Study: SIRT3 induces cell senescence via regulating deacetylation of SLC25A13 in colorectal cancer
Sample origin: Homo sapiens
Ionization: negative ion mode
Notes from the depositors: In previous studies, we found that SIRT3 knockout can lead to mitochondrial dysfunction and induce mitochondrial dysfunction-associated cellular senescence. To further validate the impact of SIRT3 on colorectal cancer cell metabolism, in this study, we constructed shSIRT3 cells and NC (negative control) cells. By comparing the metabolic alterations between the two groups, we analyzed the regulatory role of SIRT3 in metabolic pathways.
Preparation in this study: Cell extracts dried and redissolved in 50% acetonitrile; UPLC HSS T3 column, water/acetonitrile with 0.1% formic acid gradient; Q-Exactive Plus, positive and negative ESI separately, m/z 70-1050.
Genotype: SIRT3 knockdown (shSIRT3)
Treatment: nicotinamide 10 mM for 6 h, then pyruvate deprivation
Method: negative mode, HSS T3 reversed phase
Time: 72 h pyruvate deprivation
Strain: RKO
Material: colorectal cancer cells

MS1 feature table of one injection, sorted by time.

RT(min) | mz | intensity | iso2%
11.62 | 437.2385 | 1.5e6 | -
11.62 | 459.2596 | 1.5e6 | -
11.62 | 410.2197 | 1.1e6 | 34
11.62 | 351.2162 | 7.9e5 | -
11.62 | 492.1791 | 6.7e5 | -
11.62 | 506.2869 | 6.6e5 | -
11.62 | 798.5254 | 6.0e5 | -
11.62 | 464.2749 | 4.2e5 | -
11.62 | 848.5339 | 3.7e5 | -
11.62 | 390.2381 | 2.7e5 | -
11.62 | 700.4334 | 2.6e5 | -
11.62 | 689.4927 | 2.2e5 | -
11.62 | 386.1307 | 2.1e5 | -
11.62 | 455.2089 | 2.1e5 | -
11.63 | 502.2686 | 1.0e6 | -
11.63 | 458.2753 | 9.6e5 | -
11.63 | 529.2891 | 4.8e5 | -
11.63 | 887.5491 | 4.4e5 | -
11.63 | 504.2663 | 3.4e5 | -
11.63 | 533.2863 | 2.9e5 | -
11.63 | 180.9713 | 2.2e5 | -
11.63 | 822.5257 | 2.0e5 | -
11.63 | 812.5380 | 1.9e5 | -
11.65 | 580.2842 | 1.3e6 | 22
11.65 | 746.5498 | 8.7e5 | -
11.65 | 584.2270 | 7.9e5 | -
11.65 | 367.1565 | 7.4e5 | -
11.65 | 979.5965 | 3.9e5 | -
11.65 | 253.2156 | 3.2e5 | -
11.65 | 721.4822 | 2.5e5 | -
11.65 | 917.5597 | 2.4e5 | -
11.65 | 451.3004 | 2.2e5 | -
11.65 | 732.5154 | 2.2e5 | -
11.65 | 138.0290 | 1.7e5 | -
11.67 | 582.3025 | 1.2e6 | -
11.67 | 528.2710 | 7.1e5 | -
11.67 | 789.5444 | 5.8e5 | -
11.67 | 135.8929 | 4.2e5 | -
11.67 | 271.1903 | 3.8e5 | -
11.67 | 550.1858 | 3.6e5 | -
11.67 | 267.2317 | 3.0e5 | -
11.67 | 818.5869 | 2.7e5 | -
11.67 | 842.5131 | 2.2e5 | -
11.67 | 817.6125 | 2.1e5 | -
11.67 | 596.3546 | 2.0e5 | -
11.67 | 877.5758 | 2.0e5 | -
11.67 | 556.2663 | 1.9e5 | -
11.67 | 534.3541 | 1.8e5 | -
11.68 | 480.3078 | 1.9e6 | -
11.68 | 462.2602 | 2.2e5 | -
11.68 | 718.5267 | 2.0e5 | -
11.70 | 313.2371 | 1.0e6 | -
11.70 | 243.1951 | 2.9e5 | -
11.70 | 265.1798 | 2.9e5 | -
11.70 | 172.0961 | 2.2e5 | -
11.70 | 93.0327 | 1.7e5 | -
11.72 | 195.1374 | 5.9e5 | -
11.72 | 770.4947 | 2.5e5 | -
11.72 | 760.5458 | 1.7e5 | -
11.73 | 273.0909 | 1.1e6 | -
11.73 | 528.2864 | 5.4e5 | -
11.73 | 96.8355 | 4.2e5 | -
11.73 | 285.2059 | 3.9e5 | -
11.73 | 499.3116 | 2.2e5 | -
11.73 | 201.1480 | 1.9e5 | -
11.75 | 293.1743 | 6.6e5 | -
11.75 | 592.3590 | 5.8e5 | -
11.76 | 550.3131 | 4.9e5 | -
11.76 | 556.3230 | 4.0e5 | -
11.76 | 502.2919 | 2.3e5 | -
11.76 | 630.2994 | 2.1e5 | -
11.76 | 723.4966 | 2.1e5 | -
11.76 | 943.5757 | 2.0e5 | -
11.78 | 478.3282 | 1.6e6 | -
11.78 | 632.3176 | 1.1e6 | -
11.78 | 518.2477 | 7.7e5 | -
11.78 | 550.1855 | 5.5e5 | -
11.78 | 550.3485 | 3.6e5 | -
11.78 | 269.1746 | 3.2e5 | -
11.80 | 414.3207 | 1.1e6 | -
11.80 | 408.2499 | 9.7e5 | -
11.80 | 558.3187 | 4.4e5 | -
11.80 | 438.2604 | 3.6e5 | -
11.80 | 430.3152 | 2.5e5 | -
11.81 | 266.1021 | 8.5e5 | -
11.81 | 311.2214 | 6.9e5 | -
11.81 | 215.1637 | 3.5e5 | -
11.81 | 151.0382 | 1.8e5 | -
11.81 | 91.0282 | 1.8e5 | -
11.83 | 259.0963 | 1.3e6 | -
11.83 | 656.3178 | 6.4e5 | -
11.83 | 243.1951 | 3.3e5 | -
11.85 | 457.1172 | 4.9e5 | -
11.85 | 322.2373 | 3.4e5 | -
11.85 | 286.1833 | 3.0e5 | -
11.85 | 1017.5911 | 2.4e5 | -
11.85 | 337.2371 | 2.3e5 | -
11.85 | 404.1484 | 1.9e5 | -
11.86 | 606.2998 | 1.6e6 | -
11.86 | 528.2858 | 1.2e6 | 35
11.86 | 610.2425 | 1.1e6 | -
11.86 | 479.2949 | 9.5e5 | -
11.86 | 1031.6281 | 7.7e5 | 21
11.86 | 576.2684 | 3.8e5 | 39
11.86 | 638.2372 | 3.0e5 | -
11.86 | 582.3388 | 2.5e5 | -
11.86 | 415.3243 | 2.3e5 | -
11.88 | 339.1649 | 5.6e5 | -
11.88 | 293.1598 | 3.6e5 | -
11.88 | 303.2316 | 2.0e5 | -
11.90 | 608.3187 | 6.7e5 | -
11.90 | 568.2631 | 5.6e5 | -
11.90 | 993.5918 | 5.1e5 | -
11.90 | 555.3034 | 4.8e5 | -
11.90 | 600.2009 | 4.6e5 | -
11.90 | 969.5915 | 3.3e5 | -
11.90 | 658.3337 | 2.2e5 | -
11.90 | 91.0282 | 2.2e5 | -
11.91 | 526.3127 | 2.1e6 | -
11.91 | 315.2526 | 1.1e6 | -
11.93 | 273.0757 | 2.0e6 | -
11.93 | 552.3648 | 1.0e6 | -
11.93 | 624.2007 | 3.2e5 | -
11.93 | 592.2632 | 3.2e5 | -
11.93 | 498.3185 | 3.1e5 | -
11.93 | 452.2771 | 2.6e5 | -
11.93 | 225.1481 | 2.4e5 | -
11.95 | 438.2606 | 4.9e5 | -
11.95 | 496.3025 | 4.7e5 | -
11.95 | 335.2214 | 2.9e5 | -
11.96 | 96.8363 | 4.7e5 | -
11.96 | 537.3655 | 2.3e5 | -
11.96 | 508.3389 | 2.2e5 | -
11.98 | 590.3340 | 3.3e5 | -
11.98 | 580.3597 | 2.7e5 | -
11.98 | 256.1906 | 2.2e5 | -
11.99 | 134.0453 | 1.9e6 | -
11.99 | 600.2011 | 3.8e5 | -
11.99 | 504.3065 | 3.6e5 | -
12.01 | 464.2761 | 1.8e6 | -
12.01 | 243.1952 | 6.1e5 | -
12.01 | 544.2638 | 2.9e5 | -
12.01 | 283.1903 | 2.4e5 | -
12.03 | 269.2110 | 9.5e5 | -
12.03 | 317.2107 | 4.8e5 | -
12.03 | 576.2011 | 2.4e5 | -
12.04 | 285.2058 | 4.3e5 | -
12.04 | 540.3294 | 2.6e5 | -
12.04 | 267.1953 | 2.6e5 | -
12.04 | 434.2658 | 1.9e5 | -
12.06 | 100.9317 | 2.0e6 | -
12.06 | 248.1769 | 2.2e5 | -
12.06 | 422.2278 | 2.1e5 | -
12.06 | 241.1795 | 2.0e5 | -
12.06 | 215.1638 | 2.0e5 | -
12.07 | 353.1963 | 2.3e5 | -
12.07 | 548.2947 | 1.9e5 | -
12.07 | 447.2977 | 1.8e5 | -
12.09 | 293.2110 | 4.8e5 | -
12.09 | 580.2320 | 3.3e5 | -
12.09 | 82.0392 | 1.8e5 | -
12.11 | 374.1381 | 4.2e5 | -
12.11 | 286.8828 | 3.2e5 | -
12.11 | 257.2109 | 1.9e5 | -
12.12 | 113.9243 | 1.2e6 | -
12.12 | 390.2382 | 9.4e5 | -
12.12 | 885.5460 | 4.9e5 | -
12.12 | 614.3447 | 3.1e5 | -
12.12 | 818.5862 | 1.9e5 | -
12.14 | 99.9238 | 2.1e6 | -
12.14 | 305.2472 | 5.2e5 | -
12.14 | 488.0786 | 3.9e5 | -
12.14 | 566.3337 | 3.1e5 | -
12.14 | 104.0235 | 2.3e5 | -
12.14 | 405.1722 | 2.1e5 | -
12.15 | 132.9215 | 1.8e6 | -
12.15 | 118.9249 | 7.8e5 | -
12.15 | 552.3286 | 7.7e5 | -
12.15 | 164.0333 | 2.9e5 | -
12.15 | 116.9309 | 2.0e5 | -
12.17 | 834.5257 | 1.7e6 | -
12.17 | 528.2710 | 6.2e5 | -
12.17 | 810.5259 | 5.1e5 | -
12.17 | 787.5297 | 4.1e5 | -
12.17 | 582.2815 | 1.9e5 | -
12.19 | 584.3178 | 1.2e6 | -
12.19 | 422.2658 | 6.7e5 | -
12.19 | 883.5310 | 4.5e5 | -
12.19 | 107.0362 | 3.1e5 | -
12.19 | 836.5327 | 3.1e5 | -
12.19 | 761.5135 | 1.9e5 | -
12.20 | 431.1874 | 8.9e5 | -
12.20 | 269.1300 | 7.0e5 | -
12.20 | 91.0282 | 2.1e5 | -
12.22 | 145.0498 | 1.9e6 | -
12.22 | 610.3334 | 1.5e6 | -
12.22 | 343.2262 | 8.1e5 | -
12.22 | 481.3626 | 6.8e5 | -
12.22 | 90.0078 | 5.6e5 | -
12.22 | 331.2628 | 3.7e5 | -
